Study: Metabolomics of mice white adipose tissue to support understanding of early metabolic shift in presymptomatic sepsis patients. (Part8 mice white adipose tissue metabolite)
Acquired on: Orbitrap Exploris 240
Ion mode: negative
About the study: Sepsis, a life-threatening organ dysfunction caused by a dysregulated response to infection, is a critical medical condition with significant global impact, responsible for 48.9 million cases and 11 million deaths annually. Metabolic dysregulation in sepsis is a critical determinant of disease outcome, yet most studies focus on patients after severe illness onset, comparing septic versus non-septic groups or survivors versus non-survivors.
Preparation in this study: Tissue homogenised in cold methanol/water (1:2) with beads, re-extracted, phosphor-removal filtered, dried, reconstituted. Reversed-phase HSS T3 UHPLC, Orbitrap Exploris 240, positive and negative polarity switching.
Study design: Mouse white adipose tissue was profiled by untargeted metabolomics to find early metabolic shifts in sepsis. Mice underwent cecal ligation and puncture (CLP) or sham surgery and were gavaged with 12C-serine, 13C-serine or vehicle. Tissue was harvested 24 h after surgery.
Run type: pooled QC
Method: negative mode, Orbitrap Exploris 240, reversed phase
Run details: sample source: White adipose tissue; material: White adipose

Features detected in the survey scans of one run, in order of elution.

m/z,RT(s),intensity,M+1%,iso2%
348.839,800,3.8e4,-,-
174.926,800,5.2e4,-,-
212.921,800,4.8e4,-,-
201.867,800,3.6e4,-,-
306.908,800,3.2e4,-,-
369.877,800,3.2e4,-,-
191.946,801,3.7e4,-,-
325.907,801,3.4e4,-,-
517.779,801,3.2e4,-,-
463.890,802,4.5e4,-,-
778.711,802,3.8e4,-,-
330.899,802,3.4e4,-,-
101.981,802,3.2e4,-,-
452.923,802,3.9e4,-,-
519.778,802,3.6e4,-,-
404.954,802,3.4e4,-,-
372.901,802,3.3e4,-,-
462.878,803,7.1e4,-,-
624.707,803,3.4e4,-,-
102.934,804,8.0e4,-,-
193.839,804,3.6e4,-,-
223.901,804,1.1e5,-,-
398.887,804,3.1e4,-,-
582.881,805,3.8e4,-,-
256.867,806,3.8e4,-,-
147.942,806,3.5e4,-,-
136.906,806,3.4e4,-,-
339.807,806,6.3e4,-,-
238.858,806,3.4e4,-,-
290.890,806,3.2e4,-,-
330.827,807,3.3e4,-,-
131.944,808,3.6e4,-,-
181.907,808,3.6e4,-,-
294.954,808,4.7e4,-,-
535.807,808,3.6e4,-,-
118.993,809,4.6e4,-,-
206.855,809,4.3e4,-,-
384.874,809,3.9e4,-,-
305.870,809,3.4e4,-,-
157.863,810,3.1e4,-,-
83.931,810,3.9e4,-,-
324.908,810,3.1e4,-,-
223.901,811,1.1e5,-,-
544.819,812,3.8e4,-,-
748.725,812,3.7e4,-,-
468.817,812,3.5e4,-,-
616.768,812,3.5e4,-,-
667.704,812,3.2e4,-,-
598.854,813,4.6e4,-,-
176.949,813,3.3e4,-,-
251.915,814,4.2e4,-,-
321.872,814,3.7e4,-,-
271.874,814,3.3e4,-,-
722.792,814,3.2e4,-,-
219.951,814,1.1e5,-,-
186.934,814,4.7e4,-,-
550.799,814,3.8e4,-,-
302.874,815,3.7e4,-,-
141.936,815,3.5e4,-,-
337.876,815,3.4e4,-,-
102.934,816,8.3e4,-,-
538.802,816,3.8e4,-,-
756.741,816,3.4e4,-,-
241.914,816,6.3e4,-,-
244.884,816,3.8e4,-,-
246.908,816,3.7e4,-,-
673.742,817,4.9e4,-,-
451.808,817,3.7e4,-,-
355.849,817,3.3e4,-,-
778.711,817,3.1e4,-,-
305.870,818,3.6e4,-,-
266.896,818,3.6e4,-,-
133.907,818,2.0e5,-,-
747.692,818,5.4e4,-,-
556.720,818,4.0e4,-,-
624.755,818,4.0e4,-,-
218.952,818,3.9e4,-,-
223.951,818,3.6e4,-,-
174.952,818,3.4e4,-,-
192.890,818,3.3e4,-,-
209.919,819,4.1e4,-,-
146.884,819,3.3e4,-,-
474.781,820,4.4e4,-,-
672.780,820,4.3e4,-,-
463.890,820,3.9e4,-,-
257.920,820,3.2e4,-,-
462.878,820,7.7e4,-,-
308.864,820,5.1e4,-,-
483.792,820,3.2e4,-,-
517.779,821,4.2e4,-,-
384.874,821,4.0e4,-,-
343.893,821,3.2e4,-,-
89.941,821,3.9e4,-,-
264.889,821,3.6e4,-,-
102.957,821,3.5e4,-,-
216.870,821,3.4e4,-,-
324.908,821,3.3e4,-,-
507.876,821,3.2e4,-,-
262.858,822,4.2e4,-,-
231.871,822,4.1e4,-,-
